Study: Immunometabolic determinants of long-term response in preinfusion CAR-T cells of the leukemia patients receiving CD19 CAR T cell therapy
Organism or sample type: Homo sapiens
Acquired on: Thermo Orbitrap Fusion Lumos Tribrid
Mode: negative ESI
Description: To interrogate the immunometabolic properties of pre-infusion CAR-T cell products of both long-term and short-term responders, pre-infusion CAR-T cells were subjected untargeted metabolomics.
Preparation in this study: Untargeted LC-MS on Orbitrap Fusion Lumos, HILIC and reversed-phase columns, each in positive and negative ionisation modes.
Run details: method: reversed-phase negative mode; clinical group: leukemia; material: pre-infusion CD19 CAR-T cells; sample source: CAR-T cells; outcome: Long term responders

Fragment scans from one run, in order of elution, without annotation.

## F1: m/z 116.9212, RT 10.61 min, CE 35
73.029 1
99.925 100
100.925 7

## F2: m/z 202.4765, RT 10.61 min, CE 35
64.091 4
92.995 4
99.925 25
100.926 15
100.933 26
116.928 100
116.995 42
117.928 19
119.011 5
154.992 14
182.987 35

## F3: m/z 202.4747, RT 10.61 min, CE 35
61.988 5
88.073 4
99.925 23
100.926 10
100.933 17
105.045 4
116.928 100
116.995 39
117.928 17
119.011 5
154.992 17
182.987 26

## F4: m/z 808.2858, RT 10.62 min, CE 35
270.998 81
457.683 85
513.976 98
534.805 98
538.970 100

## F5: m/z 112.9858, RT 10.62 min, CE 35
68.995 100
112.985 3

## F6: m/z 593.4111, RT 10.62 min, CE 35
102.030 21
221.103 25
237.291 21
295.822 20
303.375 25
320.671 26
332.999 24
344.997 24
350.986 27
370.993 32
391.000 37
431.009 37
447.976 22
514.993 23
549.405 100
555.006 50

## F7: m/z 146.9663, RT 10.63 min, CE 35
61.988 100
68.995 5
84.938 7
85.929 2
99.925 2
100.933 22
101.924 8
101.930 2
101.934 3
102.932 63
102.938 13
118.926 2

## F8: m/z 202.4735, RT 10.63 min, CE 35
71.983 3
75.005 3
85.952 3
99.005 4
99.925 20
100.926 5
100.933 17
101.977 3
108.990 5
113.061 4
116.928 100
116.995 38
117.928 17
128.932 4
132.990 4
143.822 4
154.992 15
182.987 20

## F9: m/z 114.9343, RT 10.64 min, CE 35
66.998 1
68.996 2
71.014 2
97.931 100
114.934 82

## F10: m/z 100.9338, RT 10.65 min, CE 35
83.931 42
100.933 100

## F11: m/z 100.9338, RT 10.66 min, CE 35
50.522 3
50.714 5
56.851 3
57.197 3
58.835 3
61.784 3
64.868 3
66.161 3
75.704 3
80.540 3
83.931 4
84.931 100

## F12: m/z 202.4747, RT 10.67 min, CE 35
71.102 3
71.973 3
92.995 4
99.925 20
100.926 9
100.933 17
108.990 4
116.928 100
116.995 29
117.928 12
122.062 3
141.046 4
154.992 15
182.987 25

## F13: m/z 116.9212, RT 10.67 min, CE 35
99.925 100
100.926 7

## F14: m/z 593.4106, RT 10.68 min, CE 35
91.042 3
200.762 3
303.180 28
320.995 5
321.191 34
337.654 4
342.979 5
349.185 8
358.993 4
362.986 3
368.995 5
380.977 6
389.002 6
408.990 4
470.848 3
547.353 3
547.402 100

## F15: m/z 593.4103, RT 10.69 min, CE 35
109.140 14
112.116 12
162.028 12
214.204 13
269.752 14
322.193 17
323.191 16
350.424 15
364.981 14
366.998 15
370.993 24
390.999 22
411.005 20
450.978 15
454.675 14
470.985 19
549.403 100

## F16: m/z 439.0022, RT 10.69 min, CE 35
204.989 26
248.995 26
266.986 51
270.998 28
290.987 27
294.980 45
302.986 26
314.986 54
330.981 25
334.994 25
338.986 64
354.979 34
358.992 46
378.979 100
379.000 36
398.986 54
418.990 31
439.000 25

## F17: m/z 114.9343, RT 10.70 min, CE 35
68.996 4
71.014 3
74.909 1
76.953 2
97.931 95
114.934 100

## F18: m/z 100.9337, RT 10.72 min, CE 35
83.931 39
100.933 100

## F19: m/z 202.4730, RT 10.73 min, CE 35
58.035 3
99.926 21
100.926 6
100.933 22
101.059 3
116.928 100
116.995 47
117.928 12
137.852 3
154.992 14
182.987 24
190.137 4

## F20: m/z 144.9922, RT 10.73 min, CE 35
83.931 3
99.926 11
100.933 100
115.920 2
116.928 4

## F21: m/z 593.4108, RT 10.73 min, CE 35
90.015 3
232.988 4
253.059 4
303.182 15
320.994 7
321.191 40
348.990 5
349.026 4
349.186 9
352.983 6
359.332 4
368.995 5
388.980 4
400.984 5
429.012 4
448.986 6
529.010 4
547.403 100

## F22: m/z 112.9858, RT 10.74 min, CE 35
68.995 100
112.985 4

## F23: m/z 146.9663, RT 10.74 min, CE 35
61.988 100
68.995 5
78.999 1
84.938 7
85.929 2
99.005 1
99.925 2
100.933 17
101.924 6
101.930 2
101.933 2
102.932 55
102.938 12
118.926 2

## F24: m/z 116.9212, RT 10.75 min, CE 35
99.925 100
100.926 7

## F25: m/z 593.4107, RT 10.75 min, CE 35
182.987 17
216.957 12
268.260 15
282.981 14
293.700 15
323.193 19
342.982 21
346.992 21
362.987 19
364.982 24
370.994 16
374.985 16
391.000 19
411.006 27
431.010 26
439.835 14
549.404 100
581.966 14

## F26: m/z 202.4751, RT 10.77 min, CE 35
61.988 5
83.906 3
99.925 20
100.926 9
100.933 24
103.849 3
116.928 100
116.995 31
117.928 14
133.868 4
154.992 13
182.987 13

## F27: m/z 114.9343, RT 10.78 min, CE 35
50.944 2
61.012 2
68.995 4
69.022 2
70.034 2
97.931 100
114.934 94

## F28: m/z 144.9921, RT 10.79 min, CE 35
83.931 3
99.925 11
100.933 100
115.920 2
116.928 4

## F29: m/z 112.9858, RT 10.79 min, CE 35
68.995 100
112.985 3

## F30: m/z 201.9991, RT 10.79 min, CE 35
74.990 3
94.912 3
99.925 16
100.925 5
102.111 3
109.022 3
116.928 100
185.841 3

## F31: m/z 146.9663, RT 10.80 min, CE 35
61.988 100
68.995 4
84.938 7
85.929 1
99.925 2
100.933 15
101.924 5
101.930 1
101.933 3
102.932 43
102.938 9
118.927 2

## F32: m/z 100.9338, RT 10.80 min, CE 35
83.931 42
100.933 100

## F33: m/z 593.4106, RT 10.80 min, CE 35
82.031 6
150.963 6
281.863 6
303.180 19
321.192 32
547.403 100

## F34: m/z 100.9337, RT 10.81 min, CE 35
58.029 6
83.930 8
84.931 100

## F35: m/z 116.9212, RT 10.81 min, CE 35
73.029 1
99.925 100
100.926 7

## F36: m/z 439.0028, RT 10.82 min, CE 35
92.996 24
202.992 25
228.989 39
266.985 61
270.998 34
272.996 30
286.993 34
288.990 23
294.981 62
314.988 53
318.980 27
328.983 29
334.993 42
338.986 25
358.995 37
378.980 100
398.985 59
418.991 38

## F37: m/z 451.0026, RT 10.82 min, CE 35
240.989 38
246.997 24
267.004 33
278.985 55
281.003 25
287.011 28
298.992 22
306.980 100
326.986 58
340.982 29
346.993 51
350.986 30
367.001 28
370.992 47
390.979 82
410.984 39
430.991 31
451.002 24

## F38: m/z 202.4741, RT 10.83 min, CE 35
57.070 3
57.972 3
61.988 4
84.096 3
99.925 16
100.926 9
100.933 18
116.928 100
116.995 25
117.928 11
154.992 9
182.987 15

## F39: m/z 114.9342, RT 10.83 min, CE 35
67.896 2
68.995 6
71.014 3
85.060 2
95.950 2
97.931 100
114.934 78

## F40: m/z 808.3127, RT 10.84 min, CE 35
97.045 57
97.941 44
126.114 53
141.167 61
149.944 63
151.136 75
211.844 83
231.852 80
496.599 85
656.020 100

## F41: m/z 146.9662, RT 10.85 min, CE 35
61.988 100
68.995 3
84.938 6
85.929 1
99.926 2
100.933 15
101.924 5
101.933 2
102.932 48
102.937 10
118.926 1

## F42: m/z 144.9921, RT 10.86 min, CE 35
83.930 3
99.925 11
100.933 100
115.920 2
116.928 4

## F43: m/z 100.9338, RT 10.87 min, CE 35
83.930 41
100.933 100

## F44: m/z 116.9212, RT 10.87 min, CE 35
73.029 1
99.925 100
100.926 6

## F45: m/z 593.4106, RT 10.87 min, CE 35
160.931 6
288.046 7
300.989 6
301.898 6
303.181 36
321.191 35
323.012 7
328.983 7
342.980 6
352.982 6
364.858 6
364.981 8
368.995 8
410.981 6
447.517 7
523.751 6
532.580 6
547.402 100

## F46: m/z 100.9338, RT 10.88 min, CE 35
50.715 8
53.309 4
70.537 4
75.635 4
81.110 4
84.931 100
96.760 4

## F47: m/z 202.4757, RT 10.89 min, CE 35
99.925 18
100.926 6
100.933 19
116.928 100
116.995 26
117.928 19
119.011 5
154.992 8
157.870 4
182.987 20
197.824 3

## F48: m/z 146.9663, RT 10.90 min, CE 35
61.988 100
68.995 3
84.938 5
85.929 1
99.925 1
100.933 13
101.924 5
101.933 2
102.932 37
102.938 9
118.927 1

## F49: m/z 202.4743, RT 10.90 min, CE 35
92.995 4
99.926 19
100.926 8
100.933 21
108.990 4
110.880 3
116.928 100
116.995 29
117.928 15
124.957 3
127.135 3
136.166 3
154.992 9
159.108 3
168.899 4
182.987 19

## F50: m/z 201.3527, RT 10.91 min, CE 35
99.925 39
100.926 4
116.928 100
116.996 3
132.990 4
137.002 2
152.006 2
152.996 2
160.985 4
180.990 7

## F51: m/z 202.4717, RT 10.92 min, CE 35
71.887 3
74.058 3
87.064 3
99.925 13
100.926 5
100.933 14
111.845 3
116.928 100
116.995 19
117.928 14
154.992 10
181.800 3
182.987 10

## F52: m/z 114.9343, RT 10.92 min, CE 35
62.999 2
68.996 5
71.014 4
97.931 100
114.934 95

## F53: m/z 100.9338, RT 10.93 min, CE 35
83.931 39
100.933 100

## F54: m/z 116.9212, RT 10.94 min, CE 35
99.925 100
100.926 7

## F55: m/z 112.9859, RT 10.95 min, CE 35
68.995 100
112.985 3

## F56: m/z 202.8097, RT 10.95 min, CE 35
70.994 9
100.933 59
116.995 100
117.928 40
154.992 42
182.987 43

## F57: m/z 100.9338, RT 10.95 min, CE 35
59.553 5
61.621 5
70.829 6
83.931 7
84.931 100

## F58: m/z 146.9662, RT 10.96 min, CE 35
61.988 100
68.995 3
84.938 5
85.929 1
99.926 1
100.933 12
101.924 4
101.930 1
101.934 1
102.932 38
102.938 9

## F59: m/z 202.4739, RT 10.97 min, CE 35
61.988 4
64.043 3
83.973 3
99.005 4
99.925 19
100.926 6
100.933 21
116.928 100
116.995 30
117.928 11
154.992 8
182.987 18

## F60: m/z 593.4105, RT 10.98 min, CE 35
143.145 6
229.009 6
303.181 37
320.295 6
321.191 38
349.186 9
368.996 9
380.975 6
409.011 8
425.308 5
429.013 5
547.403 100

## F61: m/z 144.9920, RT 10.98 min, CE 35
83.930 3
99.925 11
100.933 100
115.920 2
116.928 4

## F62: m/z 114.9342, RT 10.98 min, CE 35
56.972 2
62.061 2
66.999 2
68.995 4
71.013 4
91.090 2
94.898 2
96.028 2
97.931 100
98.942 2
114.934 75

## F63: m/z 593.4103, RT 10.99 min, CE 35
158.840 56
179.917 62
196.118 56
214.196 55
300.943 69
364.982 93
493.452 57
549.406 100
575.018 86

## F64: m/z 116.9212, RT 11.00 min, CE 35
73.029 1
99.925 100
100.926 6

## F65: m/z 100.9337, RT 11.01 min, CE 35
83.930 43
100.933 100

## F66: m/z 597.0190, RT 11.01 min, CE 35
103.025 47
180.190 51
326.984 60
364.981 60
392.976 100
452.995 75
543.118 58

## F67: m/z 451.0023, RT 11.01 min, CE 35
240.988 39
246.999 31
266.987 23
267.004 37
278.986 64
282.979 23
287.010 32
298.992 26
306.980 100
307.017 26
326.987 42
340.982 39
346.993 50
350.987 43
367.000 28
370.993 26
390.980 84
410.984 34

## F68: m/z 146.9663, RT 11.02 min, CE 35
61.988 100
68.995 2
84.938 4
85.929 1
100.933 9
101.924 4
101.933 1
102.932 32
102.937 7

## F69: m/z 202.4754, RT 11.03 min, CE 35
54.996 4
99.926 27
100.926 8
100.933 21
108.991 4
116.928 100
116.995 25
117.928 15
132.990 5
154.992 10
182.987 17

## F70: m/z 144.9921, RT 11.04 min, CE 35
83.931 3
99.926 11
100.933 100
115.920 2
116.928 4

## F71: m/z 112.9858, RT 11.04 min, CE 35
68.995 100
112.985 4

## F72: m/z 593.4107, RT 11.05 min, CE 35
278.038 5
303.181 27
321.191 36
348.990 6
349.186 6
409.012 7
458.026 6
509.960 6
512.286 6
517.385 6
547.402 100

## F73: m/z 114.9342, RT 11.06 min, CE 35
66.999 2
68.898 2
68.995 6
71.014 4
91.086 2
97.931 100
101.952 2
114.934 85

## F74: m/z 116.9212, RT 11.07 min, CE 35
73.029 1
99.925 100
100.925 7
